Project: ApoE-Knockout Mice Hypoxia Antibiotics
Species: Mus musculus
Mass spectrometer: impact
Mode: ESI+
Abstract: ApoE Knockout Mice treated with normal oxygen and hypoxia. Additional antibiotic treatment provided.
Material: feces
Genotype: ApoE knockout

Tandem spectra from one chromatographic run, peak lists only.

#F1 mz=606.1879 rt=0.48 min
Strong, >15%: m/z 172.0726,348.1029,349.1040
Weak, <15%: m/z 98.9789,103.0376,116.0437,126.0490,126.0781,128.0464,141.0182,154.0599,159.0313,160.0333,173.0742,190.0896,200.1425,203.1029,217.1181,304.1596,315.0508,348.0441,350.1108

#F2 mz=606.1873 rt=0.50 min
Strong, >15%: m/z 172.0723,348.1030,349.1056
Weak, <15%: m/z 85.0259,101.0241,113.0165,122.0708,126.0791,127.0826,128.0456,136.0619,137.0690,141.0187,154.0649,159.0315,173.0748,183.1152,204.0879,217.1171,297.0359,350.1116,351.1035

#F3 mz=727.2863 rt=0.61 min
Strong, >15%: m/z 121.0271,167.0342,186.0766,197.0443,204.0866,217.1195,256.0824,274.0930,275.0963,292.1031,318.1699,506.2465
Weak, <15%: m/z 126.0557,168.0659,179.0346,198.0489,214.0722,218.1212,300.1540,470.2254,488.2325,507.2489

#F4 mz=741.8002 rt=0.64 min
Strong, >15%: m/z 167.0346,186.0765,189.0863,197.0461,204.0889,228.1354,256.0836,274.0927,292.1035,535.2723,536.2711
Weak, <15%: m/z 121.0283,126.0554,138.0542,179.0372,200.1389,207.0988,214.0719,215.0554,232.0808,245.1142,332.1436

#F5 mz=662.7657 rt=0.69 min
Strong, >15%: m/z 121.0277,126.0554,138.0543,166.0497,167.0349,179.0349,186.0767,189.0861,189.1246,197.0463,204.0870,214.0741,270.1429,274.0931,292.1016,377.2045
Weak, <15%: m/z 168.0654,215.0569,232.0827,256.0830,275.0973,495.1851

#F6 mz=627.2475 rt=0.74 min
Strong, >15%: m/z 121.0281,126.0548,138.0571,150.0559,167.0329,168.0647,172.0659,186.0763,189.0878,197.0450,204.0882,214.0707,215.0566,274.0933,292.1024,624.0317
Weak, <15%: m/z 144.0669,151.0364,179.0316,232.0818,275.0934,625.0349

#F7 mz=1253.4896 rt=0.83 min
Strong, >15%: m/z 126.0556,186.0766,204.0876,274.0927,292.1035,306.1667,366.1378,495.1825,509.2434,657.2306,800.3413,948.3276,962.3942,1253.4889
Weak, <15%: m/z 138.0543,168.0659,189.0864,205.0905,293.1080,348.1050,496.1835,801.3412

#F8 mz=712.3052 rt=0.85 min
Strong, >15%: m/z 121.0282,167.0341,197.0454,232.0847,256.0826,274.0924,275.0972,292.1034,476.2830,679.3635,680.3663
Weak, <15%: m/z 126.0550,138.0544,168.0678,172.0622,175.1187,179.0346,186.0786,196.0605,204.0862,214.0714,215.0542

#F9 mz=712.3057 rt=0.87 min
Strong, >15%: m/z 121.0288,167.0340,179.0333,197.0458,204.0876,214.0718,215.0570,256.0832,274.0918,275.0944,292.1036,476.2825,679.3613,680.3632
Weak, <15%: m/z 126.0552,138.0557,166.0511,168.0668,175.1206,186.0758,196.0614,477.2824

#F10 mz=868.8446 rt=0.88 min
Strong, >15%: m/z 167.0354,197.0455,204.0884,274.0930,275.0918,292.1045,555.2414,573.2522,789.3597
Weak, <15%: m/z 126.0558,138.0576,178.0516,186.0763,196.0614,199.1095,214.0731,256.0823,537.2304,556.2415,603.2980,622.0242,790.3572

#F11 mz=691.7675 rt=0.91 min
Strong, >15%: m/z 138.0557,150.0557,167.0336,186.0787,197.0455,201.1237,204.0870,215.0525,217.1161,219.1351,256.0824,274.0931,275.0956,292.1015,300.1204,435.2067
Weak, <15%: m/z 126.0546,168.0680,196.0611,232.0859,293.1024,318.1286

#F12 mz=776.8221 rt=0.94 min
Strong, >15%: m/z 121.0277,138.0545,167.0351,197.0456,204.0869,215.0574,256.0788,274.0945,292.1018,399.1866,417.1969,498.2555,516.2747,605.3136
Weak, <15%: m/z 126.0556,168.0686,178.0525,186.0766,205.0919,229.1194,275.0940,276.1005

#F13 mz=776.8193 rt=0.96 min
Strong, >15%: m/z 121.0274,144.0665,166.0506,167.0351,179.0332,186.0770,197.0450,204.0880,214.0697,229.1202,256.0834,274.0919,292.1019,399.1871,417.1981,480.2440,498.2506,516.2693,605.3114
Weak, <15%: m/z 126.0531,205.0886,232.0815

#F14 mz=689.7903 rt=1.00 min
Strong, >15%: m/z 167.0338,186.0757,197.0454,201.1226,204.0875,217.1200,219.1334,274.0924,275.0961,292.1023,435.2077
Weak, <15%: m/z 126.0544,138.0545,144.0659,172.0615,189.0886,196.0604,214.0714,256.0802,300.1203,399.1897,417.1974

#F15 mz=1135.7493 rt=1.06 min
Strong, >15%: m/z 138.0553,168.0671,186.0773,204.0872,274.0918,292.1012,366.1396
Weak, <15%: m/z 121.0285,126.0545,167.0310,179.0331,197.0412,232.0799,275.0959,367.1442,528.1863,657.2396,658.2352,690.2199,755.2850,857.3151,1077.4103

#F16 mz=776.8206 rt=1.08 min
Strong, >15%: m/z 167.0344,197.0457,204.0870,274.0922,275.0936,292.1022,399.1864,516.2661,605.3132
Weak, <15%: m/z 121.0284,126.0550,166.0498,186.0766,196.0601,214.0712,215.0565,229.1199,256.0817,270.1447,417.1992,498.2575,606.3149

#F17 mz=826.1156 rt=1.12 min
Strong, >15%: m/z 188.0705,622.0303,623.0349
Weak, <15%: m/z 144.0811,147.0624,161.0931,189.0765,204.0883,205.0984,206.1000,274.0899,369.1903,493.1207,540.0114,558.0037,624.0236

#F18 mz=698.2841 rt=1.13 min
Strong, >15%: m/z 138.0552,167.0357,168.0656,179.0351,186.0773,187.1451,197.0448,204.0849,214.0722,215.0563,215.1343,217.0827,234.1102,274.0934,292.1039,366.1397,448.2390
Weak, <15%: m/z 172.0601,232.0824,235.1121,275.0973,449.2278

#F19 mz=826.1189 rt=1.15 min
Strong, >15%: m/z 188.0707,622.0275,623.0308
Weak, <15%: m/z 138.0562,159.8168,189.0739,190.0795,204.0878,205.0969,206.1021,540.0070,624.0317

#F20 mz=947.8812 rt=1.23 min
Strong, >15%: m/z 197.0461,204.0875,274.0940,275.0983,292.1030,731.3148
Weak, <15%: m/z 138.0609,167.0338,168.0655,178.0506,182.0524,186.0799,199.1174,205.0925,214.0732,217.1209,232.0902,318.1655,496.1679,603.2976,695.2910,897.1151

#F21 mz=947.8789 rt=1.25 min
Strong, >15%: m/z 197.0469,204.0882,256.0814,274.0916,275.0993,292.1021,293.1067,351.1686,731.3131
Weak, <15%: m/z 154.0486,166.0492,167.0348,168.0662,179.0369,186.0764,215.0580,217.1146,366.1420,387.1950,459.1723,576.7377,603.3024

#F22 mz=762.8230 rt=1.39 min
Strong, >15%: m/z 167.0338,179.0294,197.0426,274.0900,275.0978,292.1023,324.1338,353.1745,442.2304,577.3153
Weak, <15%: m/z 121.0256,128.0701,150.0574,167.0103,215.0557,242.1111,252.0800,378.2102,443.2348,460.2393,578.3239,579.3161

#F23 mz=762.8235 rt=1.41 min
Strong, >15%: m/z 121.0318,167.0344,179.0337,197.0452,204.0852,214.0697,256.0795,274.0924,275.0978,292.1030,371.1914,442.2336,460.2435,577.3201
Weak, <15%: m/z 126.0528,138.0565,151.0395,154.0507,201.1236,208.0666,276.0995,657.2246

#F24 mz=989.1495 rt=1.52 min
Strong, >15%: m/z 175.0885,191.0856,307.1102,324.1385,325.1398,368.1266
Weak, <15%: m/z 106.0660,147.0935,151.0872,160.0429,174.0586,189.0665,192.0664,204.0888,209.0953,261.1053,262.0960,279.1149,308.1151,326.1375,351.0970,369.1356

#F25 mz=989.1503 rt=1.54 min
Strong, >15%: m/z 175.0871,307.1111,324.1374,325.1405,368.1270
Weak, <15%: m/z 106.0647,130.0690,147.0904,151.0860,160.0444,174.0588,189.0694,191.0855,192.0627,204.0855,209.0933,262.0908,274.0917,279.1179,308.1195,326.1377,369.1339

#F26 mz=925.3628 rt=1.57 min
Strong, >15%: m/z 175.0864,204.0873,274.0924,292.1008,306.1648,307.1112,324.1378,325.1409,368.1271,495.1778,534.2761,535.2709
Weak, <15%: m/z 126.0558,160.0436,174.0580,189.0725,191.0883,293.1078,366.1378,516.2692,657.2351,737.3524

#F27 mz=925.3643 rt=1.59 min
Strong, >15%: m/z 106.0656,160.0435,174.0593,175.0870,204.0868,274.0925,292.1028,306.1667,307.1118,324.1368,325.1415,368.1273,534.2756
Weak, <15%: m/z 186.0770,189.0717,191.0851,209.0920,229.1197,279.1192,308.1121,495.1772,535.2783

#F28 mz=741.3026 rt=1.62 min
Strong, >15%: m/z 167.0350,179.0360,189.0901,197.0470,204.0882,229.1175,274.0916,292.1032,306.1670,324.1406,534.2780
Weak, <15%: m/z 126.0564,186.0765,196.0619,214.0728,215.0555,219.1344,275.0934,366.1392,399.1826,498.2488,535.2734

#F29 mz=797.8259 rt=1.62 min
Strong, >15%: m/z 126.0571,138.0541,167.0352,179.0349,182.0447,186.0775,196.0625,197.0443,204.0868,256.0823,274.0930,292.1036,316.1039,334.1100,399.1889,417.2005,498.2559,516.2631,605.3137
Weak, <15%: m/z 121.0290,229.1175,606.3160

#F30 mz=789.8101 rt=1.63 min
Strong, >15%: m/z 121.0288,138.0535,167.0347,179.0356,197.0457,204.0886,274.0922,292.1038,344.1802,345.1845,613.2820,631.2892,632.2963
Weak, <15%: m/z 126.0548,186.0770,199.1040,215.0563,227.1019,232.0807,275.0930,314.1432,431.2173

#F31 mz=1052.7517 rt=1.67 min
Strong, >15%: m/z 167.0337,186.0778,204.0868,274.0924,292.1025,495.1815
Weak, <15%: m/z 121.0289,138.0531,144.0622,168.0667,179.0335,196.0624,197.0455,205.0879,214.0715,215.0596,256.0831,275.0968,293.1068,324.1411,366.1400,657.2319

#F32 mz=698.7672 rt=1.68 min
Strong, >15%: m/z 167.0348,186.0770,197.0459,204.0875,247.1118,274.0927,292.1032,316.1337,449.2065
Weak, <15%: m/z 104.0534,121.0288,126.0560,179.0346,185.0922,196.0606,214.0723,215.0564,256.0794,275.0956,334.1426,366.1394,446.2584

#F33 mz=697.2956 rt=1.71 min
Strong, >15%: m/z 121.0294,167.0341,179.0334,186.0766,197.0458,204.0871,214.0710,247.1127,256.0815,274.0927,292.1026,316.1344,428.2481,449.2020
Weak, <15%: m/z 126.0549,138.0548,166.0501,196.0614,203.1035,238.0674,275.0925,446.2584

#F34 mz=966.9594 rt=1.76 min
Strong, >15%: m/z 100.0754,100.1117,118.0852,144.1024
Weak, <15%: m/z 83.0493,85.0278,101.0771,101.1138,109.0668,126.0911,127.0388,127.0748,145.1053,185.1265,186.0753,204.0871,218.1333,299.1707,303.1004,324.1306,329.0785,800.1042

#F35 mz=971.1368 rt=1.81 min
Strong, >15%: m/z 106.0648,174.0557,192.0482,350.1168,622.0278,623.0307
Weak, <15%: m/z 107.0698,160.0430,164.0531,191.0827,193.0535,211.0717,305.0967,333.0901,351.1190,352.1186,624.0320

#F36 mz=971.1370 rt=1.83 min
Strong, >15%: m/z 106.0648,160.0436,174.0559,192.0490,350.1170,622.0283
Weak, <15%: m/z 164.0529,191.0832,193.0512,211.0722,274.0924,305.0961,333.0890,351.1197,352.1151,623.0303,624.0294

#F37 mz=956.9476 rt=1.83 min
Strong, >15%: m/z 167.0347,197.0451,204.0867,274.0924,292.1031
Weak, <15%: m/z 121.0276,126.0544,138.0544,168.0684,179.0340,186.0767,196.0609,214.0725,215.0556,215.1409,232.0826,256.0825,275.0958,495.1809,650.3895,751.4339,752.4358

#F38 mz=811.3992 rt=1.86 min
Strong, >15%: m/z 126.0550,138.0547,144.0663,167.0343,186.0768,197.0447,204.0867,215.1398,274.0926,292.1016,751.4333
Weak, <15%: m/z 121.0279,179.0342,183.1498,211.1445,256.0815,275.0959,308.1967,366.1401,495.1835,650.3830,752.4365

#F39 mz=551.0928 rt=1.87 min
Strong, >15%: m/z 106.0651,120.0802,146.0605,160.0439,173.0726,174.0578,191.0819,201.0673,213.0650,222.0588,249.0689,259.0705,267.0819,277.0642,278.0470,287.0856,295.0738,312.1009,313.1064,333.0900,334.0935
Weak, <15%: m/z 155.0940

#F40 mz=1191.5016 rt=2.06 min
Strong, >15%: m/z 462.2664,463.2694,480.2768,481.2803,498.2878,499.2910,516.2980
Weak, <15%: m/z 337.2520,464.2671,482.2780,500.2895,517.3018,1013.5776,1014.5792,1015.5812,1031.5872,1032.5891,1033.5961,1093.5388,1111.5422,1112.5465,1113.5475

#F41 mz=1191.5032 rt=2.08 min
Strong, >15%: m/z 462.2681,463.2709,480.2778,481.2812,498.2881
Weak, <15%: m/z 319.2418,337.2534,338.2565,464.2678,482.2790,499.2913,500.2892,516.2979,517.3018,1013.5746,1014.5829,1015.5802,1031.5858,1032.5925,1111.5425,1112.5461

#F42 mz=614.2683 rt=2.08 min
Strong, >15%: m/z 319.2416,337.2525,462.2666,463.2691,480.2758
Weak, <15%: m/z 126.0221,159.1161,199.1476,208.0652,209.1321,213.1648,227.1438,227.1801,228.1475,241.1940,320.2432,338.2549,339.2561,352.1555,464.2657,481.2807,498.2849

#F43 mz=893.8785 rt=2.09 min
Strong, >15%: m/z 337.2528,462.2663,463.2704,480.2760,481.2796,498.2865
Weak, <15%: m/z 126.0212,208.0678,209.1335,227.1443,255.1156,273.0763,295.2007,301.1179,319.2413,338.2557,376.2037,464.2676,478.2542,482.2721,499.2883,516.2928

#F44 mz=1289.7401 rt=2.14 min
Strong, >15%: m/z 462.2670,480.2771,481.2796,498.2878,1031.5883
Weak, <15%: m/z 126.0220,337.2527,355.2632,463.2707,464.2671,482.2805,483.2784,499.2910,500.2887,516.2986,517.2993,1032.5902,1033.5923,1034.5879

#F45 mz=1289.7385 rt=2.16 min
Strong, >15%: m/z 462.2661,480.2769,481.2801,498.2877,1031.5872
Weak, <15%: m/z 126.0222,337.2523,338.2540,355.2624,356.2680,463.2690,464.2698,482.2774,483.2816,499.2918,500.2856,516.2958,517.3024,1032.5931,1033.5869,1034.5900

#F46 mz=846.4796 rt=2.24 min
Strong, >15%: m/z 337.2535,462.2667,463.2690,480.2762
Weak, <15%: m/z 126.0227,199.1487,208.0641,227.1435,267.1751,268.1790,285.1833,313.1798,319.2390,331.1903,338.2566,464.2692,481.2793,482.2762,498.2870,499.2903,516.2977

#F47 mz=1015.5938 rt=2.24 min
Strong, >15%: m/z 337.2530,462.2665,463.2691,480.2769,481.2779,498.2877
Weak, <15%: m/z 126.0215,208.0645,227.1447,319.2425,338.2558,464.2724,465.2755,478.2629,482.2806,499.2892,500.2906,516.2961,517.3007

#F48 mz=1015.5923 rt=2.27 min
Strong, >15%: m/z 337.2524,462.2660,463.2685,464.2703,480.2765,481.2803,498.2845
Weak, <15%: m/z 126.0237,227.1412,319.2403,338.2564,339.2606,409.2207,463.1892,465.2700,478.2628,479.2660,482.2767,499.2890,500.2822,516.2951,517.2959

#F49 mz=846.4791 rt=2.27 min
Strong, >15%: m/z 267.1743,337.2509,462.2664,463.2693,480.2754
Weak, <15%: m/z 126.0216,208.0647,209.1337,227.1431,285.1838,313.1776,319.2428,320.2429,331.1891,333.1434,338.2543,352.1577,462.1785,464.2711,481.2800,498.2848,499.2952

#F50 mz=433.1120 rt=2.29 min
Strong, >15%: m/z 153.0184,257.0815,258.0854
Weak, <15%: m/z 109.0994,126.0247,131.0488,133.1026,139.1140,154.0193,157.0994,159.1193,161.1353,167.0299,171.0303,173.0596,175.1477,179.0330,187.1515,201.1631,259.0907,293.2116,313.1648

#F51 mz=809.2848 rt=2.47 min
Strong, >15%: m/z 299.1391,300.1433,809.2844
Weak, <15%: m/z 205.0972,255.1127,286.1331,301.1216,302.1235,315.1336,317.1125,327.1338,328.1384,409.1386,411.1564,412.1615,429.1629,475.1682,515.2248,585.1679,587.1872,603.1807,791.2744

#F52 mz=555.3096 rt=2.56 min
Strong, >15%: m/z 126.0234,130.0487,144.0991,147.1186,184.0742,185.1357,189.1636,213.1653,223.0911,245.1848,321.2481,334.2089,393.2787,502.2985,518.2935,555.3096
Weak, <15%: m/z 119.0425,122.0275,161.0612,173.1001,231.1742,499.3088

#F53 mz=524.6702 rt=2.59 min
Strong, >15%: m/z 106.0649,114.0377,160.0435,165.0914,173.0712,191.0832,201.0671,213.0653,259.0716,333.0906,334.0927
Weak, <15%: m/z 146.0607,161.0452,162.0382,185.0694,203.0803,208.1099,217.0652,241.0618,251.1166,260.0724,287.0872

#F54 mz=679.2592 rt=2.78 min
Strong, >15%: m/z 115.0390,147.1112,161.0704,174.0915,188.0730,205.1025,233.0934,253.0972,269.1282,273.1223,297.0900,305.1108,315.0959,315.1320,316.1393,329.1145,329.1488,330.1193,347.1252,457.1566,511.1981,529.2073

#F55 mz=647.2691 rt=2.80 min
Strong, >15%: m/z 299.1398,300.1428,647.2673
Weak, <15%: m/z 163.0885,183.1209,187.0897,187.1486,255.1135,269.0975,273.1299,281.1270,283.1710,284.1206,285.1220,286.1307,301.1171,326.1268,329.1484,383.1563,413.1679,441.1671,443.1814

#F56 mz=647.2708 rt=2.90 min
Strong, >15%: m/z 299.1398,300.1435,647.2694
Weak, <15%: m/z 190.0869,205.0980,229.0982,255.1135,271.1086,271.1456,285.1242,286.1308,287.1375,301.1192,326.1264,327.1344,329.1492,331.1278,413.1690,441.1638,442.1677,443.1809,444.1832

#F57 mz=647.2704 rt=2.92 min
Strong, >15%: m/z 299.1403,300.1432,647.2708
Weak, <15%: m/z 148.0777,164.0924,187.0847,190.0856,205.0973,207.1163,255.1146,271.1452,286.1325,301.1212,313.1572,326.1313,327.1338,329.1475,411.1520,413.1720,441.1667,442.1680,443.1814

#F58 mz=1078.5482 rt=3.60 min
Strong, >15%: m/z 104.1060,459.2464,496.3409,518.3196,519.3208
Weak, <15%: m/z 105.1122,184.0752,187.1116,258.1103,328.2906,352.9772,459.1883,460.2468,461.2637,497.3452,498.3477,520.3129,526.3007,762.9823,837.9315,1013.6599,1059.8596

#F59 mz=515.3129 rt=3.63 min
Strong, >15%: m/z 104.1070,146.9828,313.2738,459.2480
Weak, <15%: m/z 86.0965,164.9925,184.0742,216.9798,240.1002,314.2778,415.2231,460.2503,478.3277,479.3340,515.3129

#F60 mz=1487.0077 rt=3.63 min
Strong, >15%: m/z 496.3408,497.3431,991.6719,992.6762
Weak, <15%: m/z 104.1068,184.0745,478.3302,498.3476,510.3550,599.4378,993.6785,994.6846

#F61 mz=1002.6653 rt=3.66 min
Strong, >15%: m/z 104.1066,184.0757,459.2477,496.3397,497.3418,518.3196,519.3253
Weak, <15%: m/z 386.0654,460.2547,478.3281,479.2688,496.2525,498.3040,498.3487,504.3518,508.3411,510.3494,520.3181,544.3250,886.4294,991.6671,993.6797

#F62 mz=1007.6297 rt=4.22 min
Strong, >15%: m/z 184.0741,341.3062,524.3698
Weak, <15%: m/z 185.0767,216.0632,342.3106,421.2745,464.3152,482.3245,483.3277,487.2794,525.3705,526.2911,527.2947

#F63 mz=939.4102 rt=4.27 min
Strong, >15%: m/z 100.0770,100.1115,144.1010,165.0916
Weak, <15%: m/z 109.0664,111.1245,126.0969,137.0978,146.1022,155.1216,166.0947,177.0919,191.0465,231.1361,299.1782,320.2157,341.3066,396.2461,429.3704,839.5241,907.1942,937.5135
